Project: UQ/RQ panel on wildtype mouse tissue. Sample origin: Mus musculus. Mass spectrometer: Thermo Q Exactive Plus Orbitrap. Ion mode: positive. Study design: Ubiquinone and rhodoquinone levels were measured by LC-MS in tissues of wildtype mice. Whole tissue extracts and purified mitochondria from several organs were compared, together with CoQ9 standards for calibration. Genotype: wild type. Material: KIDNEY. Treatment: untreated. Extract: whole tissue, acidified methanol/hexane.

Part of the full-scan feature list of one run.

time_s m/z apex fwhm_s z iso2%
442 621.442 3.7e4 98 - -
442 658.511 2.8e4 73 - -
442 630.628 2.2e4 14 - -
443 642.513 3.0e4 219 1 -
443 601.515 1.7e4 13 - -
444 879.826 3.3e4 8 - -
444 605.541 2.5e4 5 1 -
444 906.838 1.6e4 12 - -
444 639.408 1.6e4 30 - -
445 677.479 2.5e4 20 - -
445 879.629 2.1e4 20 1 -
446 751.537 1.6e4 7 - -
446 683.434 1.6e4 22 - -
447 652.442 2.1e4 12 - -
447 927.728 1.8e4 14 - -
447 647.461 1.6e4 15 - -
447 966.733 3.6e4 26 - -
447 767.531 2.1e4 44 - -
447 645.506 2.1e4 18 - -
447 653.450 1.6e4 20 - -
448 685.412 3.5e4 3 1 -
448 625.397 2.5e4 19 - -
448 651.452 2.3e4 25 - -
448 605.533 2.0e4 16 - -
448 791.555 1.7e4 57 - -
448 943.706 3.0e4 5 - -
448 936.709 2.0e4 10 - -
448 843.695 1.8e4 20 - -
448 693.471 1.7e4 7 - -
448 968.726 1.7e4 20 - -
449 788.615 2.1e4 31 - -
449 760.584 1.9e4 34 - -
450 942.725 2.2e4 13 - -
450 649.438 1.8e4 7 - -
453 939.723 5.3e4 38 1 -
453 910.688 3.8e4 7 - -
453 942.713 2.1e4 4 - -
453 945.728 1.7e4 6 - -
453 727.463 1.7e4 27 1 -
453 656.525 1.6e4 61 - -
454 673.526 1.6e4 30 - -
455 950.774 1.9e4 7 - -
455 710.519 1.9e4 6 - -
456 661.503 2.0e4 14 - -
456 791.546 1.8e4 5 - -
456 967.718 2.1e4 18 - -
456 774.582 1.8e4 22 - -
456 926.742 1.8e4 10 - -
456 666.463 1.6e4 17 - -
457 917.700 5.7e4 15 - -
457 935.704 4.8e4 34 - -
457 941.710 4.0e4 33 - -
457 870.719 3.6e4 15 - -
457 701.402 3.1e4 22 - -
457 933.698 2.6e4 8 1 -
457 945.720 2.2e4 19 1 -
457 811.574 1.8e4 12 - -
457 866.682 1.7e4 14 - -
457 605.418 1.7e4 29 - -
457 944.711 1.7e4 14 - -
457 786.600 1.6e4 40 - -
458 915.692 3.3e4 41 - -
458 701.410 3.0e4 23 - -
458 914.710 2.5e4 7 - -
458 839.643 1.8e4 6 - -
458 793.587 1.6e4 22 - -
458 969.716 1.5e4 10 - -
458 649.446 1.9e4 23 - -
459 853.739 1.9e4 12 1 -
459 878.835 2.7e4 4 - -
459 931.681 1.9e4 33 - -
460 918.704 3.6e4 9 - -
460 841.676 2.7e4 15 - -
460 879.771 2.5e4 4 - -
460 965.714 1.8e4 13 - -
460 792.596 1.7e4 6 - -
460 944.724 1.7e4 4 - -
460 689.527 1.6e4 34 - -
460 641.591 1.6e4 16 - -
461 775.576 1.9e4 36 - -
463 751.526 1.9e4 25 - -
463 638.604 4.5e4 12 1 -
463 910.696 4.4e4 29 - -
463 936.711 2.8e4 25 - -
463 630.621 2.7e4 44 - -
463 796.526 1.7e4 7 - -
464 938.750 4.6e4 14 - -
464 638.612 4.2e4 12 - -
464 870.715 3.9e4 17 - -
464 884.682 3.0e4 19 - -
464 874.797 2.3e4 25 - -
464 879.790 1.8e4 5 - -
464 601.463 1.6e4 6 - -
464 791.555 1.6e4 16 - -
465 666.461 1.7e4 10 1 -
466 889.667 2.1e4 23 - -
466 835.574 1.9e4 23 - -
466 945.710 1.6e4 6 - -
466 666.640 4.0e4 31 1 -
466 640.594 3.4e4 36 - -
